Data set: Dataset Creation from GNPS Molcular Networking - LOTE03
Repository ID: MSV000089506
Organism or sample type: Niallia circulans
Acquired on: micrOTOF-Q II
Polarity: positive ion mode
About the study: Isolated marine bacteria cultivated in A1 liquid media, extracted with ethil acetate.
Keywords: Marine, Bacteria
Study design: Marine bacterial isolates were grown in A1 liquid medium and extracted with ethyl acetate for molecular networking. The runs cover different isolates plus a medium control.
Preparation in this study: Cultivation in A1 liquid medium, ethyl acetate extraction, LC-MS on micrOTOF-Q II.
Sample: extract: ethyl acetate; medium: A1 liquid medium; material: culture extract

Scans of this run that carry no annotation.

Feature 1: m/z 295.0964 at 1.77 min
peak_list = [(251.0954, 9999), (98.9740, 8488), (250.9498, 8113), (107.0735, 6793), (277.2415, 6793), (275.1010, 6603), (97.9706, 6412), (119.0807, 6412), (250.0901, 6412), (140.9179, 6037), (130.9376, 5470), (279.8997, 5092), (121.0302, 4527), (282.1225, 4339)]

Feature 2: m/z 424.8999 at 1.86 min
peak_list = [(288.9322, 9999), (313.2026, 6464), (399.0899, 3798), (355.9036, 3000), (310.9680, 2866), (350.1255, 2800), (314.3093, 2600), (370.9659, 2600), (290.1247, 2534), (295.2191, 2534), (394.9736, 2467), (282.9344, 2400), (361.1392, 2267), (389.2088, 2267)]

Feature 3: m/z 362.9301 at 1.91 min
peak_list = [(105.0300, 9999), (361.1439, 8250), (339.2177, 7778), (322.1191, 7460), (106.0521, 7298), (261.0402, 7298), (342.0039, 7140), (270.1450, 6981), (287.0514, 6822), (302.1008, 6822), (358.2459, 6664), (360.1099, 6346), (301.2346, 6188), (284.1137, 6029)]

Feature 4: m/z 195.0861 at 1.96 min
peak_list = [(124.0340, 9999), (108.0409, 1505), (125.0474, 1274), (107.0553, 1092), (106.0480, 1056), (94.0484, 752), (98.0627, 728), (150.0709, 728), (105.0137, 679), (111.9810, 631), (120.0318, 595), (126.0630, 522), (169.1290, 510), (113.0292, 485)]

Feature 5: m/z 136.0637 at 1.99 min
peak_list = [(119.0339, 9999), (136.0614, 5898), (94.0307, 2040), (92.0189, 1716), (120.0340, 1416), (109.0516, 948), (91.9351, 401)]

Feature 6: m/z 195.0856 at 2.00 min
peak_list = [(124.0387, 9999), (106.0266, 1655), (136.0572, 1444), (106.0741, 760), (122.0549, 731), (119.0329, 693), (125.0443, 654), (94.0570, 500), (153.0838, 481), (117.0393, 433), (123.0522, 424), (108.0573, 414), (116.0409, 414), (148.0787, 404)]

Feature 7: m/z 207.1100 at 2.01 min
peak_list = [(136.0593, 9999), (119.0353, 7939), (137.0569, 3169), (108.0506, 1617), (109.0542, 1617), (105.0563, 1579), (92.0153, 1495), (174.0827, 1372), (94.0392, 1078), (113.0457, 1022), (141.0635, 946), (106.0651, 937), (122.0681, 861), (104.0446, 757)]

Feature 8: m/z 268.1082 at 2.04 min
peak_list = [(136.0607, 9999), (119.0323, 3415), (137.0537, 1111), (268.1075, 1020), (94.0341, 450)]

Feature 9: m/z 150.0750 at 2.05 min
peak_list = [(108.0373, 9999), (94.0352, 5224), (96.0564, 3166), (110.0356, 1833), (106.0402, 1278), (109.0471, 1250), (123.0623, 1083), (121.0701, 1028), (132.0311, 972), (128.0193, 889)]

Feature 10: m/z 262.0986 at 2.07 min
peak_list = [(97.0238, 9999), (136.0590, 6435), (119.0335, 4003), (108.0465, 2894), (260.1160, 2029), (137.0478, 1806), (120.0470, 1426), (110.0526, 1372), (94.0386, 1339), (244.0864, 1292), (121.0454, 1163), (111.0492, 987), (109.0495, 967), (124.0393, 940)]

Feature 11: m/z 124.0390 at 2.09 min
peak_list = [(108.0463, 9999), (124.0384, 5205), (46.6278, 1405), (91.3039, 826)]

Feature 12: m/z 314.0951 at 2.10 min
peak_list = [(136.0599, 9999), (97.0240, 6772), (312.1256, 3303), (119.0317, 2156), (296.0830, 1841), (137.0618, 1195), (280.1063, 757), (94.0346, 684), (278.0675, 674), (108.0375, 668), (124.0361, 640), (297.0988, 520), (110.0506, 489), (98.0265, 438)]

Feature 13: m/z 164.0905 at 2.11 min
peak_list = [(105.0618, 9999), (60.0561, 3049), (120.0787, 2988), (94.0687, 2927), (147.0481, 2866), (100.0713, 2378), (103.0418, 2317), (130.0557, 2317), (123.0573, 2134), (121.0465, 2073), (120.0272, 1950), (119.0508, 1036), (145.0908, 854), (124.1276, 610)]

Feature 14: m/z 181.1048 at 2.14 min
peak_list = [(110.0595, 9999), (107.0514, 6088), (136.0775, 3950), (111.0633, 3374), (108.0819, 3332), (121.0764, 3332), (98.0584, 3252), (91.0473, 3169), (122.0519, 2715), (92.0460, 2140), (119.0384, 2140), (126.0602, 2098), (125.0629, 2016), (114.0476, 1852)]

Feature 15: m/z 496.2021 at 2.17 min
peak_list = [(136.0607, 9999), (252.1111, 2666), (268.0891, 1227), (496.1983, 951), (494.1704, 853), (253.1155, 845), (262.1047, 764), (267.0782, 764), (360.1289, 711), (367.0860, 693), (125.0637, 676), (363.1129, 649), (324.0968, 622), (250.0971, 613)]

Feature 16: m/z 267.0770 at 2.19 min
peak_list = [(136.0617, 9999), (119.0323, 1903), (94.0305, 1273), (109.0496, 1244), (137.0508, 1164), (107.0542, 791), (110.0549, 545), (108.0424, 464), (124.0360, 419)]

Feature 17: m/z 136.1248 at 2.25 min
peak_list = [(119.0373, 9999), (92.0230, 7475), (109.0430, 4631), (94.0438, 3369), (118.9658, 842)]

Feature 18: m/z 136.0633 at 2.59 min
peak_list = [(119.0314, 9999), (120.0473, 1478), (92.0167, 1409), (94.0279, 1409)]

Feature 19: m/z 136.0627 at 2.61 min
peak_list = [(119.0342, 9999), (92.0141, 7342), (94.0332, 5508), (110.0265, 2652)]

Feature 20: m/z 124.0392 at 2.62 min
peak_list = [(106.0225, 9999)]

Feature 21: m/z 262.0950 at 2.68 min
peak_list = [(262.0941, 9999), (97.0240, 1697), (136.0612, 959), (124.0376, 431), (98.0277, 334), (119.0288, 272), (110.0523, 192), (121.0368, 160), (137.0641, 146), (146.0464, 146), (244.0925, 129), (114.0541, 127), (96.0482, 124), (109.0483, 102)]

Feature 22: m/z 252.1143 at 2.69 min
peak_list = [(136.0600, 9999), (119.0323, 4912), (137.0523, 1189), (117.0504, 855), (94.0355, 729), (109.0497, 520)]

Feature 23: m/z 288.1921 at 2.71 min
peak_list = [(288.1894, 9999), (124.0314, 962), (118.0817, 945), (272.1335, 773), (136.0618, 748), (105.0659, 526), (250.9113, 477), (100.0661, 460), (154.0701, 460), (271.1612, 452), (122.0456, 444), (262.1679, 436), (119.0283, 419), (94.0598, 403)]

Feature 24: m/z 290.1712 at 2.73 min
peak_list = [(288.1870, 9999), (146.0777, 4284), (119.0330, 3503), (272.1540, 3225), (98.0867, 3088), (93.0585, 2673), (273.1479, 2627), (149.0304, 2580), (122.0609, 2258), (113.0190, 2212), (262.1633, 2212), (274.0920, 2212), (99.1014, 2120), (100.0670, 1981)]

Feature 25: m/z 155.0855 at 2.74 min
peak_list = [(110.0344, 9999), (99.0823, 3679), (109.0631, 3520), (108.0606, 2400), (128.0769, 880)]

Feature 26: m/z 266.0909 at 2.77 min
peak_list = [(136.0609, 9999), (266.0920, 6064), (119.0312, 4504), (264.1165, 1135), (94.0346, 909), (121.0410, 789), (137.0485, 720), (120.0492, 706), (174.0725, 655)]

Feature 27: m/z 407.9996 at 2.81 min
peak_list = [(290.9810, 9999), (272.9643, 7636), (307.9866, 4021), (289.9721, 2680), (406.1705, 2148), (102.9463, 2107), (291.9983, 1595), (309.0439, 1595), (124.0364, 1446), (280.0944, 1362), (273.9668, 1319), (272.0988, 1149), (390.1391, 1128), (325.9892, 1106)]

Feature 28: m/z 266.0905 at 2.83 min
peak_list = [(266.0878, 9999), (136.0614, 2597), (119.0344, 2217), (120.0416, 997), (174.0768, 648), (248.0796, 606), (121.0464, 572), (94.0305, 547), (137.0514, 433), (264.1037, 294), (103.0267, 282), (110.0430, 240), (108.0403, 238), (93.0382, 233)]

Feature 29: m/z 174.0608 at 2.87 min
peak_list = [(102.0436, 9999), (103.0484, 8227), (130.0632, 6161), (146.0585, 3132), (128.0457, 2269), (129.0497, 1693), (104.0461, 1488), (131.0630, 1128), (117.0515, 1050), (91.0470, 919), (101.0284, 845), (114.0460, 414)]

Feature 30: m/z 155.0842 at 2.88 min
peak_list = [(127.0858, 9999), (99.0868, 4655), (98.0577, 4602), (155.0820, 3069), (94.0569, 1958), (100.0996, 1799), (82.0607, 1745), (99.0123, 1058), (140.8943, 900)]
